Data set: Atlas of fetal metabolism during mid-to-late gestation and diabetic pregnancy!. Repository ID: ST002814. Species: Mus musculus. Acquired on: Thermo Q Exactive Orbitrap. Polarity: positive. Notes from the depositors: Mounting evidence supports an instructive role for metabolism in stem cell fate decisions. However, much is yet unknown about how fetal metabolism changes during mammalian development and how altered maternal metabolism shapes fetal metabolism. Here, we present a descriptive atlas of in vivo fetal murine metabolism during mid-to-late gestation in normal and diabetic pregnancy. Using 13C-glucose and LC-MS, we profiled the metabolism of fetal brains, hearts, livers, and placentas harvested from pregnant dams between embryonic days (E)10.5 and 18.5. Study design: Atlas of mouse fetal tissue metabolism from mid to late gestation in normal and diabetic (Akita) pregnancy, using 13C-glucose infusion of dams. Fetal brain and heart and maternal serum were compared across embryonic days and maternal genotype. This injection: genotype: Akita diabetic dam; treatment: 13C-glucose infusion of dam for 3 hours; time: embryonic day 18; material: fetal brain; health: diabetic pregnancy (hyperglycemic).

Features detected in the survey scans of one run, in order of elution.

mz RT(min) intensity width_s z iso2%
167.0482 6.57 8.1e4 19 - -
275.1346 6.57 7.5e4 22 - -
262.1281 6.57 6.6e4 19 - -
129.0659 6.57 6.6e4 25 - -
139.0177 6.57 5.7e4 118 - -
213.0155 6.57 4.4e4 19 - -
202.0692 6.57 4.3e4 28 - -
230.1142 6.57 4.2e4 34 - -
209.0769 6.57 3.2e4 28 - -
334.1391 6.57 2.4e4 16 - -
238.0918 6.57 2.4e4 13 - -
170.0330 6.57 2.4e4 25 - -
260.0890 6.57 1.9e4 13 - -
192.0501 6.63 1.9e5 37 - -
204.0977 6.63 1.0e5 25 - -
256.1651 6.63 9.4e4 53 - -
164.0665 6.63 6.9e4 43 - -
810.1314 6.63 6.5e4 22 - -
254.0689 6.63 6.4e4 19 - -
277.0889 6.63 5.7e4 28 - -
127.0501 6.63 4.7e4 22 - -
330.1289 6.63 4.5e4 16 - -
125.0710 6.63 4.3e4 40 - -
100.0760 6.63 3.7e4 46 - -
272.1334 6.63 3.4e4 19 - -
305.1271 6.63 3.3e4 16 - -
228.1957 6.63 3.2e4 40 - -
208.0450 6.63 3.1e4 34 - -
169.0353 6.63 3.0e4 16 - -
441.2084 6.63 2.6e4 31 - -
360.1393 6.63 2.4e4 19 - -
133.0318 6.63 2.4e4 16 - -
196.0731 6.63 2.3e4 16 - -
250.0739 6.63 2.3e4 13 - -
380.1113 6.63 2.3e4 13 - -
234.1083 6.63 2.2e4 19 - -
231.1233 6.63 2.1e4 25 - -
224.1854 6.63 1.9e4 22 - -
139.0501 6.63 1.8e4 13 - -
322.1061 6.68 1.3e5 22 - -
225.0713 6.68 1.2e5 35 - -
248.1124 6.68 8.3e4 19 - -
286.1490 6.68 7.5e4 19 - -
183.0433 6.68 7.3e4 25 - -
210.0607 6.68 7.3e4 22 - -
309.0413 6.68 6.6e4 19 - -
304.0860 6.68 5.6e4 16 - -
220.0636 6.68 3.1e4 19 - -
212.0755 6.68 2.8e4 28 - -
264.1082 6.68 2.5e4 13 - -
142.0863 6.68 2.4e4 31 - -
111.0443 6.68 1.7e4 19 - -
147.1015 6.68 1.3e4 16 - -
189.1063 6.73 1.3e5 19 - -
208.0782 6.73 1.3e5 19 1 -
176.1279 6.73 1.2e5 22 - -
192.0653 6.73 1.0e5 19 - -
165.0756 6.73 8.5e4 22 - -
150.0582 6.73 8.1e4 25 - -
384.1491 6.73 7.3e4 22 - -
350.1019 6.73 6.1e4 22 - -
416.1557 6.73 5.8e4 22 - -
351.1577 6.73 5.8e4 22 - -
190.0820 6.73 5.2e4 25 - -
387.1466 6.73 4.9e4 16 - -
206.1330 6.73 4.3e4 22 - -
212.1115 6.73 4.1e4 25 - -
186.0964 6.73 4.0e4 19 - -
147.0650 6.73 3.9e4 19 - -
210.0849 6.73 3.9e4 19 - -
190.1186 6.73 3.4e4 25 - -
226.1085 6.73 3.3e4 22 - -
129.0547 6.73 3.1e4 13 - -
282.1178 6.79 2.7e5 22 1 13
212.0614 6.79 2.0e5 31 - -
252.1074 6.79 2.0e5 22 - -
228.1074 6.79 1.9e5 28 - -
212.0119 6.79 1.8e5 28 - -
120.0786 6.79 1.8e5 21 - -
406.1311 6.79 1.7e5 25 1 -
212.1053 6.79 1.5e5 31 - -
212.1256 6.79 1.4e5 22 - -
221.0419 6.79 1.3e5 22 - -
440.2051 6.79 1.2e5 59 - -
260.1712 6.79 9.0e4 22 - -
288.1378 6.79 8.6e4 19 - -
253.1108 6.79 7.0e4 16 - -
210.0970 6.79 7.0e4 28 - -
255.1174 6.79 6.9e4 16 - -
332.0746 6.79 5.3e4 22 - -
301.1423 6.79 5.2e4 19 - -
345.1680 6.79 4.5e4 19 - -
228.1227 6.79 4.0e4 34 - -
387.0182 6.79 4.0e4 16 - -
159.0511 6.79 3.1e4 12 - -
422.1049 6.79 3.0e4 22 - -
372.0830 6.79 2.9e4 16 - -
233.1494 6.79 2.0e4 16 - -
244.1177 6.79 1.9e4 28 - -
120.0819 6.84 2.3e5 12 - -
205.1181 6.84 2.1e5 19 - -
302.1439 6.84 2.0e5 16 1 -
274.0910 6.84 1.6e5 21 - -
358.1966 6.84 1.4e5 15 - -
314.0839 6.84 1.2e5 16 - -
292.1023 6.84 1.1e5 21 - -
304.0996 6.84 1.0e5 16 1 -
193.0945 6.84 8.9e4 68 - -
213.0846 6.84 8.8e4 15 - -
219.0973 6.84 8.2e4 22 - -
236.0728 6.84 6.9e4 25 - -
411.1601 6.84 6.7e4 12 - -
173.0920 6.84 6.4e4 19 - -
249.0368 6.84 6.3e4 19 - -
300.1285 6.84 5.8e4 12 - -
164.0292 6.84 5.2e4 19 - -
187.1075 6.84 4.4e4 16 - -
254.1142 6.84 4.3e4 16 - -
102.1281 6.84 4.2e4 19 - -
200.1034 6.84 4.2e4 31 - -
344.1547 6.84 4.0e4 19 - -
441.1543 6.84 3.8e4 22 - -
208.0637 6.84 3.4e4 16 - -
209.0684 6.84 2.9e4 28 - -
285.1280 6.84 2.8e4 19 - -
432.2366 6.84 2.7e4 28 - -
168.0687 6.84 2.6e4 28 - -
444.1499 6.84 2.4e4 13 - -
220.1176 6.84 1.5e4 22 - -
142.0474 6.89 2.3e5 15 - -
429.1708 6.89 2.3e5 18 1 -
212.1757 6.89 2.0e5 21 - -
212.1299 6.89 2.0e5 15 - -
174.0760 6.89 1.3e5 15 - -
181.0330 6.89 1.2e5 12 - -
198.0428 6.89 1.1e5 15 - -
212.0159 6.89 1.0e5 22 - -
330.1390 6.89 6.9e4 21 - -
380.1503 6.89 6.4e4 12 - -
308.0904 6.89 5.0e4 31 - -
212.0542 6.89 5.0e4 28 - -
392.1203 6.89 4.6e4 12 - -
232.0425 6.89 4.5e4 34 - -
311.1076 6.89 4.2e4 19 - -
313.1226 6.89 3.5e4 15 - -
234.0968 6.89 3.3e4 16 - -
104.0988 6.89 3.0e4 34 - -
178.0709 6.89 2.9e4 15 - -
268.1295 6.94 2.7e5 12 - -
279.0471 6.94 2.4e5 15 - -
188.1028 6.94 2.3e5 18 - -
269.1327 6.94 2.0e5 12 - -
121.0627 6.94 1.5e5 15 - -
120.0481 6.94 1.4e5 15 - -
189.0867 6.94 1.1e5 21 - -
302.1343 6.94 1.1e5 18 - -
474.1609 6.94 1.1e5 15 - -
86.0605 6.94 7.1e4 59 - -
401.2136 6.94 6.7e4 19 - -
290.1341 6.94 6.7e4 12 - -
146.1651 6.94 6.7e4 43 - -
240.1074 6.94 6.1e4 18 - -
84.0449 6.94 6.1e4 18 - -
89.1078 6.94 4.8e4 62 - -
187.0600 6.94 3.0e4 15 - -
138.5994 6.94 2.8e4 15 - -
219.1337 6.99 2.5e5 15 - -
223.0809 6.99 2.2e5 21 - -
104.1072 6.99 1.9e5 12 - -
385.1530 6.99 1.2e5 9 - -
328.1139 6.99 7.3e4 12 - -
250.1499 6.99 7.0e4 12 - -
159.1127 6.99 4.5e4 43 - -
361.0868 7.04 2.4e5 15 - -
343.1531 7.04 2.4e5 12 - -
231.1451 7.04 1.8e5 18 - -
446.1579 7.04 1.7e5 15 - -
283.1094 7.04 1.6e5 15 - -
86.0961 7.04 1.4e5 12 - -
309.1284 7.04 1.4e5 36 - -
71.0729 7.04 9.8e4 15 - -
71.0718 7.09 5.5e4 12 - -
633.1525 7.14 2.0e5 18 - -
508.1384 7.14 1.3e5 12 - -
301.1264 7.19 1.9e5 21 - -
90.0457 7.19 1.4e5 18 - -
257.0797 7.24 2.2e5 21 - -
90.0325 7.24 1.2e5 30 - -
91.2858 7.29 2.6e5 21 - -
715.1258 7.29 2.3e5 12 - -
251.0792 7.29 9.4e4 18 - -
263.2584 7.33 2.3e5 15 - -
145.0443 7.33 2.2e5 24 - -
263.0990 7.33 1.9e5 18 - -
503.0600 7.33 1.6e5 15 - -
252.0338 7.33 1.5e5 21 - -
263.1901 7.33 1.5e5 15 - -
90.0780 7.33 1.4e5 18 - -
249.1553 7.33 1.4e5 30 - -
507.1197 7.39 2.3e5 15 - -
